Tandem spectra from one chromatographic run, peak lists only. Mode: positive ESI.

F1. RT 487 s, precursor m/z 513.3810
mass_to_charge: [485.0845, 486.0447, 471.0862, 487.0515, 472.0747, 457.0677, 470.0568, 497.9836, 483.0755, 453.0395]
y: [999, 316, 138, 80, 44, 32, 31, 29, 10, 10]

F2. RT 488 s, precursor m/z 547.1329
mass_to_charge: [273.0461, 527.9845, 529.0158, 527.0032, 503.0843, 501.0256, 499.0352, 530.0402, 500.0251, 274.0508, 257.0295, 485.0634, 275.0125, 513.0685, 511.0226, 514.0455, 461.0445, 504.0892, 287.0619, 502.0134, 473.0399, 247.0092, 511.9930, 486.0468, 231.0959, 219.0407, 545.0040, 271.0303, 483.0234, 515.0168, 531.0002, 288.0531, 258.0520, 518.0526, 462.0473, 516.9890]
y: [999, 837, 794, 634, 271, 204, 186, 185, 152, 144, 135, 134, 132, 113, 110, 108, 107, 85, 71, 66, 62, 60, 56, 55, 55, 51, 43, 36, 32, 32, 31, 30, 27, 26, 26, 25]

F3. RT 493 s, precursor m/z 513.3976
mass_to_charge: [485.0474, 486.0348, 471.0964, 497.0126, 495.0166, 496.0124, 487.0523, 469.0533, 457.1227, 472.0627, 470.1149, 480.0284, 482.0712, 481.0914, 465.0555, 483.1237, 498.0151, 467.0175, 464.0291, 458.0145, 442.0573, 499.0317, 443.0846, 441.1140, 468.0590, 454.0647]
y: [999, 318, 220, 213, 209, 147, 86, 61, 53, 49, 47, 44, 34, 30, 24, 24, 19, 18, 18, 15, 15, 14, 12, 10, 10, 10]

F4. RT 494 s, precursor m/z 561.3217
mass_to_charge: [542.9869, 497.0216, 499.0295, 543.9889, 524.9891, 481.0565, 515.0154, 500.0394, 273.0080, 526.0061, 498.0150, 545.0031, 475.0965, 482.0794, 487.0445, 471.0536, 245.0307, 516.0082, 517.0242, 501.0488, 271.0112, 453.0736, 313.0122, 483.0427, 285.0663, 541.9977, 472.0931, 325.0345, 473.0424, 489.1346, 288.9979, 507.0111, 527.0186, 299.0453, 540.9496, 488.0406]
y: [999, 539, 460, 343, 313, 312, 185, 133, 126, 115, 112, 102, 96, 92, 90, 78, 77, 63, 48, 47, 47, 45, 44, 40, 38, 34, 31, 29, 28, 27, 25, 25, 23, 23, 22, 22]

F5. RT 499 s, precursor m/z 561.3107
mass_to_charge: [543.0245, 275.0121, 497.0079, 481.0349, 544.0023, 499.0543, 524.9924, 545.0559, 287.0330, 542.0043, 497.9902, 514.9897, 500.0202, 471.0425, 526.0137, 501.0427, 273.0211, 276.0388, 271.0096, 517.0323, 245.0185, 325.0026, 482.0616, 313.0130, 472.0380, 453.0394, 515.9644, 507.0427, 482.9945, 527.0139, 517.9736, 519.0312, 487.1108, 321.9780, 257.0003, 475.0578]
y: [999, 582, 457, 440, 402, 394, 319, 251, 232, 168, 141, 131, 124, 124, 112, 110, 85, 78, 76, 63, 59, 55, 53, 52, 52, 49, 46, 45, 40, 38, 36, 35, 34, 33, 32, 31]

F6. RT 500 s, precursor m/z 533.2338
mass_to_charge: [515.0133, 516.0057, 469.0614, 497.0192, 489.0361, 517.0167, 453.0176, 471.0639, 470.0968, 498.0280, 454.0397, 265.0498, 175.0418, 514.1287, 456.0718, 219.0529, 490.9952, 490.1020, 453.1575]
y: [999, 353, 118, 105, 72, 69, 61, 60, 42, 40, 21, 18, 16, 14, 14, 13, 12, 11, 10]

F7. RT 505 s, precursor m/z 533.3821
mass_to_charge: [515.0114, 516.0113, 265.0533, 517.0178, 447.0432, 243.0112, 271.0331, 469.0160, 497.0514, 489.0589, 514.1323, 453.0670, 471.0781, 490.0299, 470.0162, 247.0784, 497.9776, 326.9708, 454.0475, 455.9899, 491.0160, 499.0086, 454.9997, 487.9487, 500.0029, 414.7958, 473.0809, 218.9440, 415.1433, 273.0945, 200.0841, 215.1266, 513.1780]
y: [999, 350, 237, 209, 177, 135, 104, 101, 98, 75, 73, 59, 44, 40, 36, 34, 30, 27, 26, 24, 22, 20, 18, 18, 17, 16, 15, 13, 13, 12, 12, 11, 10]

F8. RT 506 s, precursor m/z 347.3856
mass_to_charge: [329.1759, 291.0755, 311.1530, 273.0797, 293.1308, 330.1360, 255.0685, 328.0906, 221.0511, 187.1732, 201.0774, 295.1644, 313.2086, 241.1720, 287.0453, 249.2039, 301.1931, 296.1299, 297.1379, 202.2181, 189.0186, 145.1017, 229.1267, 331.1643, 237.1422, 203.1046, 256.9768, 315.1926, 269.1952, 175.1842, 225.0869, 271.1201, 207.1464, 223.1371, 291.9633, 161.0843]
y: [999, 198, 180, 173, 149, 145, 95, 93, 90, 75, 68, 59, 55, 54, 53, 48, 46, 44, 41, 40, 39, 36, 36, 36, 35, 34, 34, 34, 32, 32, 32, 31, 30, 30, 30, 29]

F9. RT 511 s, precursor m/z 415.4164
mass_to_charge: [119.1057, 295.0394, 133.0945, 397.1831, 279.0725, 120.1036, 276.9940, 398.1680, 127.0085, 258.9908, 247.0435, 115.0847, 217.0876, 278.0173, 117.0148, 133.9678, 150.9248, 144.9225, 296.0924, 248.2102, 251.0782, 396.1246, 294.6834, 199.0531]
y: [999, 450, 215, 207, 150, 97, 95, 63, 60, 59, 44, 37, 32, 28, 28, 22, 22, 22, 21, 20, 17, 14, 14, 13]

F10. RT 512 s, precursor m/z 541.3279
mass_to_charge: [498.9807, 512.9949, 499.9861, 485.0441, 513.9586, 525.9518, 486.0242, 500.9625, 514.9720, 498.0108, 526.9285, 470.0091, 462.9727, 522.9978, 487.0672, 443.0717, 490.8920, 471.1090, 480.9715, 469.0727, 527.9613]
y: [999, 859, 337, 292, 271, 175, 98, 73, 70, 65, 44, 36, 32, 31, 23, 16, 16, 15, 12, 10, 10]

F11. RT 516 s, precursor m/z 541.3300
mass_to_charge: [499.0023, 513.0021, 485.0428, 513.9731, 499.9676, 525.9785, 486.0442, 524.9807, 501.0255, 498.0717, 526.9633, 515.0205, 522.9483, 471.0051, 470.0149, 490.9676, 524.0052, 443.0720, 492.0350, 497.1510, 463.0609, 527.8988, 472.0135]
y: [999, 859, 315, 292, 253, 137, 75, 59, 58, 55, 43, 43, 29, 29, 26, 21, 21, 14, 13, 13, 12, 11, 10]

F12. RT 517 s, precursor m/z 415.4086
mass_to_charge: [119.1023, 295.0451, 397.1289, 277.0365, 133.1021, 120.1414, 127.0683, 398.1750, 247.0029, 296.0278, 279.0273, 117.1186, 145.0856, 251.0779, 277.9828, 396.3235, 258.9169, 115.1305, 385.1278, 152.1157, 361.2062, 151.1856, 248.0419, 280.0528, 296.9606, 209.0844, 285.2094, 253.0530, 276.7257]
y: [999, 354, 164, 121, 113, 89, 86, 66, 61, 43, 41, 40, 29, 27, 26, 25, 22, 21, 20, 17, 17, 15, 14, 14, 12, 12, 11, 11, 10]

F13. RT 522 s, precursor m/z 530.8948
mass_to_charge: [472.0213, 513.0383, 485.0737, 473.0300, 514.0261, 501.0719, 486.0939, 467.0640, 511.0279, 495.0128, 487.0775, 453.0302, 497.9904, 469.0669, 468.1143, 483.0489, 502.0529, 471.0457, 515.0281, 454.0817, 474.0505, 511.9996, 298.9985, 499.0220, 497.0737, 457.0217, 496.0251, 484.0063, 463.0066, 271.0496, 455.0412, 503.0791, 487.9968, 491.0251, 259.0714, 439.0250]
y: [999, 869, 490, 302, 291, 166, 166, 136, 128, 127, 123, 110, 96, 59, 48, 48, 43, 43, 42, 41, 41, 40, 39, 39, 36, 32, 32, 30, 28, 27, 27, 24, 23, 23, 23, 22]

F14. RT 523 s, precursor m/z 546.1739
mass_to_charge: [527.0127, 273.0464, 517.0732, 527.9943, 499.0500, 245.0491, 528.9807, 518.0690, 501.0493, 217.0467, 274.0456, 500.0790, 189.0186, 502.1078, 272.0657, 483.0292, 259.0290, 275.0409, 484.1116, 289.0153, 245.9668, 257.0073, 433.0964, 503.0288, 530.0225, 254.9842, 218.1189, 271.0342, 519.0574, 470.9956]
y: [999, 663, 427, 324, 195, 173, 172, 124, 109, 104, 99, 48, 43, 40, 39, 32, 30, 26, 25, 19, 19, 18, 18, 16, 15, 14, 12, 12, 11, 10]

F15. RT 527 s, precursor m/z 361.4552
mass_to_charge: [343.1971, 311.1679, 293.2018, 344.1802, 325.1963, 329.1486, 283.1974, 187.1664, 301.1968, 253.1381, 189.1845, 312.2040, 235.1551, 271.1329, 251.1128, 285.1510, 203.1619, 294.1550, 269.1809, 303.1745, 155.1463, 147.1199, 188.1994, 145.1403, 211.1460, 265.1903, 201.1638, 330.1758, 255.0885, 326.2178, 239.1740, 199.1688, 249.1216, 237.1236, 243.1608, 123.0871]
y: [999, 334, 224, 197, 158, 128, 113, 111, 109, 106, 83, 79, 74, 73, 66, 56, 53, 52, 50, 49, 48, 48, 40, 38, 34, 34, 33, 33, 32, 31, 29, 25, 25, 23, 22, 22]

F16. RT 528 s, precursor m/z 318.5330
mass_to_charge: [300.2556, 282.2748, 301.2896, 283.3056, 265.3090, 264.2917, 270.2456, 266.2684, 271.1748, 254.2290]
y: [999, 648, 198, 108, 82, 35, 25, 13, 11, 11]

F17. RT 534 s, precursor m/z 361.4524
mass_to_charge: [343.1939, 311.1760, 325.2014, 293.1696, 344.1830, 329.1593, 283.1820, 187.1770, 301.1763, 312.1508, 294.1640, 253.1064, 189.1861, 265.1635, 326.1844, 201.1111, 235.1403, 145.1312, 271.1605, 303.1605, 269.1496, 147.1266, 203.1324, 155.0759, 295.1670, 330.1620, 209.1455, 199.1166, 159.1210, 188.2039, 191.1428, 275.1909, 255.1805, 302.2172, 211.1438, 249.2102]
y: [999, 534, 309, 264, 229, 146, 142, 139, 131, 104, 84, 77, 76, 76, 69, 57, 57, 55, 53, 51, 49, 45, 38, 38, 37, 36, 35, 35, 34, 33, 33, 33, 30, 30, 28, 27]

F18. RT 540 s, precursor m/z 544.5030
mass_to_charge: [527.0092, 273.0570, 525.0045, 527.9823, 517.0586, 499.0805, 245.0068, 526.0270, 217.0351, 489.0595, 274.0635, 473.1054, 501.0625, 518.0253, 500.0786, 255.0310, 189.0340, 243.0979, 445.1181, 274.9709, 326.9971, 256.9944, 272.0535, 474.0635, 490.0231, 227.0548, 502.0500, 446.0004, 524.0744, 515.0267, 191.0656, 218.0500]
y: [999, 622, 468, 317, 244, 161, 141, 137, 87, 78, 69, 66, 61, 61, 57, 40, 37, 25, 23, 23, 21, 20, 20, 19, 17, 16, 15, 12, 12, 12, 11, 10]

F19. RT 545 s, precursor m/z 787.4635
mass_to_charge: [769.1544, 770.0836, 751.1494, 752.1507, 771.1129, 767.2403, 768.2525, 753.1553, 524.1390, 506.0913, 772.1235, 525.1036]
y: [999, 447, 374, 220, 122, 66, 61, 34, 24, 20, 15, 11]

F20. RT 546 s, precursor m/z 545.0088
mass_to_charge: [527.0168, 273.0381, 527.9966, 517.0355, 499.0281, 245.0011, 525.0286, 473.0794, 489.0585, 501.0353, 445.0989, 273.9864, 526.0022, 217.0800, 529.0215, 518.0309, 243.0447, 490.0828, 254.9929, 471.0880, 191.0322, 272.0598, 500.0108, 274.9304, 256.9808, 189.0865, 474.0605, 502.0670, 271.0785, 491.0531, 246.0345, 298.9669, 472.0357, 483.1260, 519.2075, 218.0800]
y: [999, 700, 431, 246, 180, 132, 126, 109, 88, 84, 76, 75, 73, 72, 61, 60, 54, 53, 40, 36, 35, 34, 32, 32, 29, 28, 26, 22, 21, 21, 20, 19, 19, 16, 16, 16]

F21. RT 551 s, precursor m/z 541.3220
mass_to_charge: [498.9977, 512.9961, 485.0266, 499.9987, 514.0112, 525.9328, 486.0439, 498.0703, 501.0658, 514.9974, 527.0148, 471.0327, 522.9202, 490.9877, 443.0497, 470.0441]
y: [999, 813, 298, 269, 264, 102, 88, 63, 57, 42, 31, 30, 28, 22, 19, 14]

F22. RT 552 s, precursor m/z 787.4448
mass_to_charge: [769.1247, 770.1087, 751.1389, 771.0989, 752.1324, 767.1875, 768.1558, 753.1208, 524.0867, 506.0556, 750.2291, 772.0180, 749.1812, 773.0306, 383.1497, 525.1771, 717.0282, 508.0759, 506.9955, 743.0898, 507.1602]
y: [999, 457, 362, 185, 176, 149, 104, 58, 23, 23, 22, 17, 14, 14, 13, 12, 12, 12, 12, 11, 10]

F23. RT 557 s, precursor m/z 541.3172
mass_to_charge: [498.9966, 513.0048, 513.9575, 485.0326, 500.0164, 523.0048, 525.9456, 524.0754, 486.0507, 524.9773, 501.0248, 498.0076, 515.0072, 527.0151, 490.9479, 443.0457, 487.0762, 471.0251, 469.9812, 463.0858, 527.9651, 497.0594, 509.0345]
y: [999, 977, 322, 312, 289, 178, 147, 113, 69, 62, 61, 57, 50, 44, 39, 26, 25, 24, 23, 19, 14, 14, 12]

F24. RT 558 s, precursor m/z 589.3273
mass_to_charge: [571.0222, 571.9863, 557.0205, 573.0554, 558.0013, 570.0880, 299.0526, 561.0844, 542.9935, 511.0521, 243.0067, 529.0371, 545.1725, 538.9763, 244.9829, 287.0212, 343.9943, 271.0370, 345.0450, 300.9926, 544.0565, 456.9906]
y: [999, 333, 189, 85, 69, 52, 30, 29, 24, 22, 20, 20, 20, 17, 17, 16, 16, 15, 14, 13, 13, 10]

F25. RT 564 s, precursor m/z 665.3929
mass_to_charge: [647.1165, 648.0620, 649.0864, 629.0509, 630.1241, 650.0923, 631.1066, 646.2397]
y: [999, 416, 143, 56, 31, 18, 14, 12]

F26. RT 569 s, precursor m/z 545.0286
mass_to_charge: [513.0578, 527.0253, 514.0619, 525.0621, 528.0155, 517.0443, 469.0845, 473.1172, 273.0558, 526.0484, 499.0582, 470.0991, 489.0670, 257.0307, 501.0756, 518.0154, 474.1108, 445.1057, 242.9945, 529.0066, 245.0656, 515.0567, 490.0767, 274.0910, 483.1282, 500.0638, 271.0284, 275.0226, 455.1017, 471.0690, 217.0489, 451.1280, 255.0658, 506.1584, 502.0647, 524.0962]
y: [999, 564, 312, 260, 211, 200, 186, 145, 144, 120, 80, 70, 61, 57, 52, 52, 47, 39, 38, 34, 34, 30, 27, 27, 24, 22, 21, 20, 20, 19, 17, 15, 14, 14, 13, 13]

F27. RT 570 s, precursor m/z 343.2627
mass_to_charge: [300.2674, 325.1631, 293.1511, 311.1684, 326.2723, 282.2445, 309.1664, 308.3120, 283.1393, 287.1328, 237.0795, 265.1554, 187.1453, 261.1662, 255.1167, 189.1290, 275.2031, 251.1116, 312.1964, 235.1639, 201.1316, 323.1691, 155.1203, 291.1577, 145.1251, 307.2339, 233.0533, 324.1125, 211.0903, 269.1248, 284.1800, 147.1093, 199.0940, 213.0857, 270.3166, 197.1108]
y: [999, 682, 541, 535, 530, 453, 231, 218, 182, 147, 141, 138, 122, 121, 116, 114, 112, 105, 100, 100, 95, 91, 84, 76, 75, 75, 74, 73, 72, 70, 69, 65, 64, 63, 63, 60]

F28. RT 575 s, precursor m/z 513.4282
mass_to_charge: [485.0493, 495.0208, 467.0467, 471.0924, 469.0765, 497.9830, 486.0314, 468.0805, 496.0562, 472.0974, 321.0647, 453.0546, 470.0866, 451.0537, 487.0792, 443.0513, 484.0494, 499.0092, 454.0351, 331.0089, 455.0345, 436.0912, 497.0312, 480.0084, 500.0461, 473.0826, 438.0010, 452.1140, 437.0649, 483.0498, 444.0645, 482.0440, 420.9710, 464.1149, 457.0300, 449.0940]
y: [999, 756, 605, 379, 300, 296, 293, 268, 230, 148, 129, 127, 126, 121, 72, 68, 60, 59, 58, 56, 50, 49, 47, 45, 45, 42, 37, 37, 31, 29, 25, 25, 25, 23, 23, 22]

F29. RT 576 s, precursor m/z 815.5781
mass_to_charge: [797.1141, 524.0977, 798.0660, 506.0779, 525.1039, 799.0353, 779.0461, 507.0535, 796.1379, 780.1293, 526.1199, 795.1659, 510.1089, 508.0919, 800.0913, 478.0869, 781.1164, 509.0593]
y: [999, 782, 519, 210, 207, 124, 114, 73, 58, 53, 43, 40, 18, 17, 16, 14, 12, 10]

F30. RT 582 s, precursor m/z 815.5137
mass_to_charge: [797.1212, 524.0870, 798.0771, 506.0851, 795.1097, 525.1049, 796.1260, 799.0285, 507.0593, 780.0487, 779.1213, 526.0630, 508.0994, 752.0745, 509.0350, 783.1452, 778.0664, 813.0056, 751.1193, 777.1042, 769.1278, 778.8301, 799.9862, 522.1184, 726.0067, 523.1189, 781.0899]
y: [999, 615, 531, 169, 158, 150, 141, 126, 117, 68, 63, 50, 39, 27, 24, 19, 19, 17, 16, 16, 16, 15, 15, 13, 12, 11, 10]

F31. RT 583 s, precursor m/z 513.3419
mass_to_charge: [485.0421, 495.0193, 467.0556, 471.0750, 486.0438, 496.0380, 468.0246, 497.9607, 487.0260, 469.1310, 470.1019, 497.0389, 472.0464, 453.0533, 321.0407, 451.1260, 455.0324, 454.0832, 484.0477, 473.0137, 479.9508, 331.0340, 452.1187, 466.1474, 457.0443, 427.0561, 439.0682, 441.0587, 435.9138, 295.0651, 423.1302, 482.0322, 429.0446, 481.0874, 500.0670, 499.0583]
y: [999, 448, 432, 290, 286, 221, 159, 119, 115, 113, 113, 110, 110, 82, 70, 63, 61, 58, 50, 46, 46, 44, 42, 40, 35, 33, 31, 31, 28, 28, 28, 26, 23, 22, 21, 20]

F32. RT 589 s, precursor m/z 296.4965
mass_to_charge: [279.1990, 261.1716, 280.2040, 243.1830, 170.0963, 278.2431, 233.2423, 137.1580, 141.1375, 262.1955, 219.1352, 181.1571, 135.0913, 195.1228, 244.1936, 177.1181, 145.0952, 153.0141, 161.1366, 149.0985, 151.1648, 187.2155, 277.2198, 163.1622, 223.0994, 183.1051, 167.1237, 173.0878, 125.1174, 107.1218, 191.1327, 179.1295, 182.1118, 127.0642, 142.1128, 159.1158]
y: [999, 203, 189, 120, 73, 62, 44, 34, 34, 33, 27, 25, 23, 23, 22, 21, 21, 20, 18, 17, 17, 17, 16, 15, 15, 15, 14, 14, 14, 13, 13, 13, 13, 12, 12, 11]

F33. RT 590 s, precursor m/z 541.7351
mass_to_charge: [524.1047, 525.0547, 527.0559, 513.0169, 499.0168, 527.9680, 526.0249, 522.1172, 510.0489, 523.0707, 499.9962, 513.9998, 485.0459, 528.9211, 506.1269, 498.0501, 507.0539, 509.1405, 511.0813, 501.1133, 508.0590]
y: [999, 508, 224, 212, 210, 149, 114, 113, 105, 90, 54, 53, 52, 37, 24, 23, 23, 20, 16, 15, 11]

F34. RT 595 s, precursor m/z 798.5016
mass_to_charge: [780.1011, 781.0375, 507.0836, 508.0929, 525.0834, 506.0686, 524.0828, 526.1110, 779.1762, 782.0723, 509.1090, 754.0676, 755.0451, 769.0204, 778.1508, 769.9481]
y: [999, 679, 298, 173, 144, 130, 97, 55, 47, 22, 20, 18, 15, 14, 14, 10]

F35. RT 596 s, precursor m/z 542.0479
mass_to_charge: [524.0696, 525.0720, 513.0233, 527.0410, 499.0199, 526.0248, 527.9625, 523.0045, 500.0011, 514.0179, 510.0512, 522.1097, 485.0084, 511.0732, 493.0526, 498.0648, 529.0157, 497.0648, 485.9966, 507.0241, 508.1034, 512.1031, 515.0214, 506.0652, 415.2406, 471.1046]
y: [999, 450, 218, 208, 198, 139, 124, 119, 77, 69, 67, 62, 59, 54, 45, 34, 26, 20, 18, 17, 17, 13, 13, 12, 11, 11]

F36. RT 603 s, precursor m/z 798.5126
mass_to_charge: [780.1111, 781.0342, 508.0735, 782.0176, 783.0389, 507.1153, 784.0041, 754.0917, 763.0555, 509.0647, 525.0665, 779.1445, 506.1427, 524.1076, 778.2792, 762.1082, 755.0811, 771.0348, 752.0613, 529.0286, 753.0843, 526.9683, 731.1002, 769.1167, 736.0562, 746.0686, 737.0756, 779.4376, 745.0099, 526.1088, 757.0024, 498.9878, 735.0388, 796.0259, 770.0214, 510.9984]
y: [999, 746, 131, 128, 126, 88, 65, 55, 51, 46, 45, 43, 43, 42, 41, 38, 31, 24, 22, 20, 19, 18, 17, 16, 16, 16, 15, 15, 15, 15, 14, 14, 13, 13, 12, 12]

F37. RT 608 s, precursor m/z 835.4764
mass_to_charge: [817.0738, 818.0367, 545.0209, 799.0577, 581.0687, 547.0848, 527.0233, 546.0670, 273.0309, 473.0929, 800.0301, 517.0406, 501.0497, 529.0374, 242.9923, 791.1286, 528.0284, 275.0158, 503.0598, 548.0954, 781.0477, 529.9966, 311.0276, 815.0554, 815.9590, 816.1786, 581.9925]
y: [999, 371, 183, 125, 66, 66, 55, 55, 43, 39, 37, 32, 31, 30, 22, 22, 22, 18, 17, 17, 16, 14, 14, 13, 13, 13, 11]

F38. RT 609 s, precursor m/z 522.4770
mass_to_charge: [184.0749, 504.2740, 505.2583, 185.0213, 506.2823, 503.3191, 339.2408, 233.0066, 391.0958, 315.1390, 486.1750, 471.4086, 459.1338, 503.9340, 444.1177, 513.0531, 479.1116, 465.0735, 429.0844, 476.9594, 476.0591, 376.1638, 219.8653, 434.3321, 449.2406, 481.9909, 458.2092, 487.2736, 453.9604, 491.4948, 377.2717, 446.3144, 317.1784, 354.0767, 334.1544, 508.9972]
y: [999, 944, 315, 81, 61, 53, 51, 46, 34, 31, 28, 27, 27, 24, 24, 22, 20, 20, 18, 18, 17, 16, 16, 16, 16, 16, 16, 16, 14, 14, 14, 14, 13, 13, 13, 13]

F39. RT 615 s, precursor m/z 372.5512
mass_to_charge: [300.2856, 116.1352, 282.2961, 301.2566, 354.2751, 283.3013, 355.3589, 336.3495, 265.2177, 337.3521, 284.2579, 302.2213, 315.0025, 353.3182, 310.2117, 264.1741, 280.2721, 227.2720, 193.0845, 285.1639, 177.1152]
y: [999, 707, 380, 271, 220, 162, 95, 52, 41, 36, 35, 31, 21, 21, 20, 14, 13, 13, 11, 11, 11]

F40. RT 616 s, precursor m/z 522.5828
mass_to_charge: [504.3369, 184.0641, 505.3130, 391.2422, 506.0637, 503.0792, 185.0826, 477.0417, 315.1771, 513.1046, 506.2373, 502.8528, 423.0052, 349.2495, 496.0423, 462.0747, 510.5362, 507.0192, 479.8529, 514.1141, 475.0232, 433.0982, 512.6157, 379.0174, 461.2834, 479.1768, 490.9971, 422.2303, 449.2543, 481.2175, 518.9008, 388.9634, 409.1920, 484.6946, 398.2715, 327.0580]
y: [999, 560, 391, 183, 136, 113, 87, 77, 77, 69, 69, 60, 58, 56, 52, 51, 50, 45, 45, 36, 36, 35, 34, 34, 31, 31, 30, 30, 30, 30, 29, 29, 29, 29, 28, 27]

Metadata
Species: Fungi
Acquired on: amaZon X
Preparation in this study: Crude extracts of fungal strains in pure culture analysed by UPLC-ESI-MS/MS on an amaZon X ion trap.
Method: UPLC-ESI-MS/MS, amaZon X
Setting: root endosphere isolate
Material: crude extract of pure fungal culture
Data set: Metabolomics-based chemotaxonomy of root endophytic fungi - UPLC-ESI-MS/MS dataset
